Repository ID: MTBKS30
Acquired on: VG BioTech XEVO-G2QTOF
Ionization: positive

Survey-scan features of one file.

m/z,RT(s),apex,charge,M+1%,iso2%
959.525,437,1.9e2,-,-,-
153.126,437,1.6e2,-,-,-
511.232,438,1.7e2,-,-,-
128.106,438,1.4e2,-,-,-
156.989,438,1.3e2,-,-,-
467.260,439,1.6e2,-,-,-
467.240,440,2.3e2,-,-,-
111.520,440,1.4e2,-,-,-
525.237,442,1.9e2,-,-,-
275.178,443,4.2e2,-,-,-
171.100,443,3.1e2,-,-,-
249.162,443,2.9e2,-,-,-
269.187,443,2.8e2,-,-,-
171.080,443,2.7e2,-,-,-
266.166,443,2.2e2,-,-,-
135.080,443,1.7e2,-,-,-
265.099,443,1.7e2,-,-,-
285.184,444,7.8e2,-,-,-
517.253,444,7.4e2,-,-,-
943.540,444,6.6e2,-,-,-
417.235,444,5.5e2,-,-,-
143.070,444,4.7e2,-,-,-
995.588,444,3.9e2,-,-,-
532.334,444,3.7e2,-,-,-
511.270,444,3.0e2,-,-,-
525.219,444,2.5e2,-,-,-
975.551,444,1.7e2,-,-,-
130.966,444,1.4e2,-,-,-
153.128,446,1.7e2,-,-,-
509.232,448,4.4e2,-,-,-
439.289,450,1.3e2,-,-,-
184.984,451,3.6e2,-,-,-
488.302,451,6.5e2,-,-,-
184.987,451,2.8e2,-,-,-
469.273,451,1.9e2,-,-,-
153.132,451,1.3e2,-,-,-
307.225,451,1.3e2,-,-,-
139.987,452,2.6e2,-,-,-
489.307,452,3.6e2,-,-,-
451.245,452,3.0e2,-,-,-
433.240,452,2.6e2,-,-,-
516.324,453,3.0e2,-,-,-
112.518,453,1.8e2,-,-,-
295.222,453,1.6e2,-,-,-
455.268,453,1.3e2,-,-,-
531.299,454,3.0e2,-,-,-
283.159,454,2.2e2,-,-,-
560.347,454,2.2e2,-,-,-
307.621,454,2.0e2,2,60,-
830.550,454,2.0e2,-,-,-
533.300,454,1.9e2,-,-,-
327.130,454,5.0e2,-,-,-
306.611,454,4.3e2,-,-,-
485.248,454,4.2e2,-,-,-
265.162,454,3.6e2,-,-,-
469.246,454,3.1e2,-,-,-
525.225,454,2.8e2,-,-,-
452.249,454,2.5e2,-,-,-
111.523,454,2.4e2,-,-,-
328.132,454,1.9e2,-,-,-
306.118,454,1.7e2,-,-,-
306.618,455,4.2e2,2,44,-
224.162,455,2.1e2,-,-,-
525.213,455,1.6e2,-,-,-
293.216,455,1.5e2,-,-,-
163.037,455,1.5e2,-,-,-
147.931,455,1.4e2,-,-,-
553.236,456,8.2e2,1,32,-
717.390,456,3.3e2,-,-,-
485.258,456,3.3e2,-,-,-
531.321,456,2.8e2,-,-,-
504.303,456,2.7e2,-,-,-
533.326,456,2.3e2,-,-,-
487.268,456,1.9e2,-,-,-
552.240,456,1.6e2,-,-,-
478.262,456,2.9e2,-,-,-
523.214,456,1.3e2,-,-,-
491.305,458,2.7e2,-,-,-
327.643,458,1.3e2,-,-,-
491.294,458,2.0e2,-,-,-
454.267,459,7.5e2,-,-,-
163.039,459,1.9e2,-,-,-
437.264,459,2.5e2,-,-,-
295.206,459,1.6e2,-,-,-
251.141,459,1.4e2,-,-,-
455.277,460,2.0e2,-,-,-
437.255,460,2.0e2,-,-,-
251.200,460,1.8e2,-,-,-
516.333,460,7.5e2,1,40,-
417.242,460,4.3e2,-,-,-
130.008,460,2.5e2,-,-,-
141.983,460,1.9e2,-,-,-
188.956,460,1.7e2,-,-,-
186.981,460,1.6e2,-,-,-
125.096,460,1.4e2,-,-,-
489.321,460,1.4e2,-,-,-
436.257,461,7.2e2,-,-,-
418.245,461,2.0e2,-,-,-
509.225,461,5.9e2,1,43,-
546.314,461,1.8e2,-,-,-
